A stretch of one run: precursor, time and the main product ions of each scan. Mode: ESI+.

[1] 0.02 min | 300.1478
158.1060 <6>
169.0504 <4>
198.2313 <10>
207.1353 <6>
235.2655 <5>
253.2317 <6>
256.2939 <6>
264.2890 <4>
268.3051 <64>
272.7618 <6>
282.2227 <32>
283.2721 <100>

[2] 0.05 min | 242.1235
128.0555 <6>
142.1353 <16>
163.2105 <7>
165.9993 <6>
223.2454 <6>
224.2075 <100>
225.1850 <42>

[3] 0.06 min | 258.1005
93.9724 <1>
173.7845 <1>
236.2330 <1>
258.0971 <100>

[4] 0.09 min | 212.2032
99.0558 <5>
108.0776 <16>
136.1675 <55>
138.1542 <22>
150.0874 <16>
152.0590 <100>
153.1557 <17>
154.1381 <36>
170.1011 <48>
194.1986 <28>
195.2094 <51>

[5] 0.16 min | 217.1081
89.1029 <8>
109.1220 <4>
111.1148 <13>
142.0951 <11>
155.1649 <83>
158.0116 <15>
173.0999 <100>
199.1501 <61>

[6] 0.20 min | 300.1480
76.9971 <28>
88.0776 <7>
129.0000 <24>
131.1167 <35>
169.0222 <8>
208.2123 <6>
227.2765 <14>
228.0760 <12>
243.2980 <13>
247.2057 <11>
257.2587 <10>
264.2954 <11>
268.1863 <100>
282.3064 <94>

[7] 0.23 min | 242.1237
71.1340 <16>
89.2270 <37>
130.2256 <36>
137.1986 <17>
156.2559 <14>
182.2399 <15>
183.4315 <5>
185.1361 <6>
206.3474 <30>
207.2910 <32>
213.3307 <15>
224.4228 <82>
225.2826 <100>

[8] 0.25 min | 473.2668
205.1038 <17>
323.0967 <14>
325.3117 <6>
327.2755 <28>
345.0859 <9>
357.3841 <13>
383.1628 <13>
385.2382 <10>
387.9792 <7>
390.9891 <34>
397.3688 <9>
411.1702 <4>
412.7577 <17>
415.1951 <21>
416.0696 <15>
429.2234 <16>
452.1481 <100>
455.1053 <4>

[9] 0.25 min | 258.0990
122.0579 <1>
188.7906 <1>
188.8167 <1>
258.0976 <100>

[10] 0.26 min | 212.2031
126.1147 <13>
136.0757 <10>
150.1152 <14>
151.0900 <68>
152.1367 <100>
153.0908 <60>
154.1624 <34>
180.1717 <89>
194.1674 <66>

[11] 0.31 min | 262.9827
85.0960 <12>
105.1131 <82>
117.0509 <6>
147.1384 <12>
181.0918 <6>
189.1316 <35>
190.2083 <10>
202.1756 <8>
221.8852 <5>
245.2515 <100>
246.1784 <9>

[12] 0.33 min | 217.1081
101.1390 <5>
109.1248 <9>
111.0950 <15>
155.0374 <44>
157.0712 <7>
173.1198 <100>
176.0952 <14>
199.2400 <86>

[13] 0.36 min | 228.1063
137.0361 <3>
147.1590 <3>
181.8327 <3>
216.0871 <3>
228.1058 <100>

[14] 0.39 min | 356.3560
92.0841 <8>
177.1332 <23>
183.2123 <5>
187.2306 <7>
212.2320 <16>
228.0217 <16>
249.1430 <23>
256.0615 <13>
282.2873 <17>
296.8312 <8>
297.7766 <3>
310.8500 <37>
326.2822 <18>
338.2987 <100>
339.2206 <69>

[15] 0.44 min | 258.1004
94.9336 <1>
124.0589 <2>
127.9976 <1>
174.8328 <1>
176.1678 <1>
220.8410 <1>
258.0970 <100>

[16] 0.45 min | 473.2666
103.1181 <6>
123.1480 <9>
201.2459 <15>
213.2298 <7>
270.1267 <5>
300.2725 <10>
317.0235 <24>
325.1876 <18>
357.2461 <6>
362.7707 <6>
369.2393 <19>
383.2324 <9>
387.9842 <100>
388.9271 <38>
391.1044 <60>
403.1431 <30>
405.0505 <13>
411.4875 <3>
413.0356 <46>
414.7141 <40>
415.3953 <8>
437.1418 <27>
455.2152 <8>
456.2003 <32>
462.3107 <82>

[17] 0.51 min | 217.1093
155.1049 <100>
158.1113 <21>
173.0631 <76>
182.1794 <7>
199.2184 <34>

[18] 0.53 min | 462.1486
166.0793 <3>
270.1167 <3>
315.2692 <3>
342.2708 <5>
377.2562 <19>
443.4843 <8>
444.4836 <35>
445.2354 <100>
452.8701 <10>

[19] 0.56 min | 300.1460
90.0737 <13>
185.1401 <8>
237.1724 <21>
239.1853 <12>
240.2212 <18>
242.0626 <57>
244.1958 <21>
269.3274 <6>
270.1994 <15>
273.3381 <17>
282.2719 <100>
283.3539 <75>

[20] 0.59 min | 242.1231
165.0482 <3>
182.2196 <11>
224.1513 <39>
225.2189 <100>

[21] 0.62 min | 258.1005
92.8838 <2>
120.8484 <1>
130.1226 <2>
131.1548 <2>
169.1262 <2>
209.2548 <2>
258.0984 <100>

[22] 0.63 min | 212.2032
99.9730 <4>
126.0937 <12>
136.1395 <17>
171.0493 <9>
178.9755 <31>
194.1975 <100>
195.0833 <32>

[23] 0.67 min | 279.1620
92.0143 <37>
93.9894 <40>
94.8728 <32>
127.8282 <39>
163.0016 <39>
174.9559 <32>
181.1766 <37>
181.2246 <33>
184.8054 <57>
211.2322 <32>
220.9729 <100>

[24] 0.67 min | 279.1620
117.0286 <4>
121.1150 <24>
123.0946 <10>
141.1239 <4>
149.0420 <45>
152.9587 <7>
161.0726 <3>
166.9548 <20>
177.1949 <8>
179.1110 <7>
181.2278 <11>
187.2273 <16>
196.9167 <9>
205.0922 <100>
209.1585 <14>
221.1553 <28>
233.2921 <11>
243.3042 <32>
244.1197 <4>
261.1950 <55>

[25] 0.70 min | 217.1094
104.1129 <5>
111.1278 <14>
129.0475 <10>
135.0558 <3>
147.1516 <8>
154.9336 <35>
157.0749 <7>
158.0572 <7>
173.2056 <100>
176.1197 <4>
199.2126 <54>

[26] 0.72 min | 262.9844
105.0954 <30>
127.1065 <16>
133.0137 <16>
165.1877 <5>
171.2027 <5>
189.1798 <10>
217.1055 <12>
221.9033 <5>
244.1312 <8>
245.2691 <100>

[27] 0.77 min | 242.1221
109.1288 <3>
132.0072 <9>
146.1740 <6>
154.0562 <3>
167.1885 <21>
184.2019 <14>
209.2572 <7>
214.1784 <8>
224.1728 <99>
225.1606 <100>

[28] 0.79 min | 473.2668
253.1943 <9>
287.0890 <72>
315.3026 <9>
339.3784 <31>
389.1273 <39>
391.4386 <42>
404.2792 <20>
404.9853 <4>
413.2834 <29>
414.9793 <100>
428.4301 <14>
429.1713 <18>
431.2532 <43>
455.3224 <78>
456.1458 <73>

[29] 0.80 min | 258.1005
97.0970 <2>
150.1339 <1>
211.2127 <2>
216.8265 <2>
218.1039 <2>
234.9029 <2>
258.0973 <100>

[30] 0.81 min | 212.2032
58.0696 <10>
72.0965 <100>
123.1215 <7>
125.0146 <9>
140.1751 <6>
179.2031 <8>
194.1986 <18>

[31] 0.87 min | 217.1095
129.1238 <6>
130.0423 <6>
154.0935 <7>
155.0761 <67>
157.1528 <4>
158.0782 <16>
173.1623 <100>
174.1827 <9>
176.0918 <13>
199.1436 <76>

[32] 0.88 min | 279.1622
104.9440 <37>
112.8674 <38>
133.9558 <42>
220.9723 <100>
224.9973 <40>
241.1411 <38>
272.0800 <46>
279.1599 <79>

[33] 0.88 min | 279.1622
131.1533 <4>
135.1061 <15>
139.1469 <6>
149.1791 <16>
166.9873 <10>
173.1837 <10>
197.1544 <3>
205.1265 <100>
208.0791 <5>
220.0218 <7>
221.1317 <18>
243.1845 <5>
261.0907 <40>

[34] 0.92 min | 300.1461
80.9271 <14>
109.1206 <26>
144.0014 <82>
151.1820 <17>
156.9981 <38>
162.8413 <46>
213.2672 <29>
230.1734 <14>
244.1733 <100>
258.3117 <26>

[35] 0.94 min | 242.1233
114.1284 <6>
153.1617 <9>
199.1285 <22>
209.2617 <9>
224.2784 <39>
225.1044 <100>

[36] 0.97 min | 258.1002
92.1251 <2>
138.0626 <2>
169.8693 <2>
182.0490 <2>
258.0968 <100>

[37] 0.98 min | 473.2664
178.8316 <14>
196.9935 <23>
251.2605 <17>
281.1809 <14>
321.1695 <53>
329.1987 <17>
345.2285 <39>
355.3398 <13>
357.2694 <26>
379.3223 <27>
383.3422 <8>
391.1558 <100>
391.9696 <22>
411.4333 <27>
412.7817 <18>
415.0917 <89>
441.3062 <33>
448.7386 <49>
453.2701 <4>
455.2697 <45>

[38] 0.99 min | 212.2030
57.9958 <15>
83.0944 <9>
100.1344 <6>
109.1435 <9>
136.0908 <100>
153.1744 <30>
178.1962 <16>

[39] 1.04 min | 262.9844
105.0991 <67>
113.0301 <22>
132.1332 <11>
137.1223 <7>
145.0106 <9>
151.1869 <6>
194.2198 <29>
233.2787 <14>
244.2155 <24>
245.0821 <100>

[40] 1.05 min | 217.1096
83.0965 <8>
94.9228 <5>
111.0006 <10>
129.0992 <10>
133.0978 <6>
155.1146 <57>
158.0008 <7>
173.0744 <100>
199.1437 <66>

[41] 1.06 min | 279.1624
164.1036 <48>
175.0624 <51>
220.9720 <100>
226.2266 <49>
226.7984 <48>
270.2614 <56>

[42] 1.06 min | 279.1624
105.0957 <6>
107.1303 <3>
147.1301 <5>
149.1740 <9>
163.0768 <8>
183.1126 <31>
196.8660 <4>
205.0309 <100>
208.2292 <11>
221.0751 <10>
233.2368 <3>
251.1824 <8>
261.1448 <40>
264.1959 <11>

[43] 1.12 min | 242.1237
95.0827 <3>
135.8628 <8>
160.1721 <6>
183.1310 <7>
202.0229 <18>
207.1903 <42>
224.1819 <100>
225.1907 <79>
225.8773 <4>

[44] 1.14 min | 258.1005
97.9544 <1>
135.8481 <2>
168.1456 <2>
242.0912 <2>
258.0983 <100>

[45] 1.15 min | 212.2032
72.0656 <70>
126.1433 <13>
177.0959 <7>
180.1523 <16>
194.1411 <100>
195.1713 <19>

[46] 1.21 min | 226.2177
110.1406 <15>
122.0839 <50>
140.1725 <16>
154.0400 <6>
181.0392 <12>
182.1429 <24>
193.2289 <100>
194.2355 <21>

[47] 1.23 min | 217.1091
135.1282 <6>
143.1241 <26>
155.1579 <87>
173.1701 <98>
199.2361 <100>

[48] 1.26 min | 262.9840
105.0705 <39>
133.1601 <4>
161.1477 <45>
163.0261 <4>
165.1765 <22>
189.1574 <11>
203.0941 <6>
217.0816 <8>
245.2535 <100>

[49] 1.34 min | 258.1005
107.0691 <2>
181.9738 <2>
182.9663 <2>
219.1075 <2>
258.0971 <100>

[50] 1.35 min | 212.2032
136.1167 <50>
138.0621 <42>
152.1971 <81>
154.1794 <35>
155.1664 <100>
165.0379 <34>
169.9957 <10>
171.0088 <18>
194.2147 <88>

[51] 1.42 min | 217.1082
109.0889 <3>
111.0934 <30>
133.1269 <5>
147.1849 <4>
175.1718 <12>
199.0921 <100>

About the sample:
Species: Homo sapiens
Instrument: LTQ Orbitrap Velos
Material: cells
Time: 48 h
Strain: HEK293T
Treatment: viral protein NSP10 plasmid
Data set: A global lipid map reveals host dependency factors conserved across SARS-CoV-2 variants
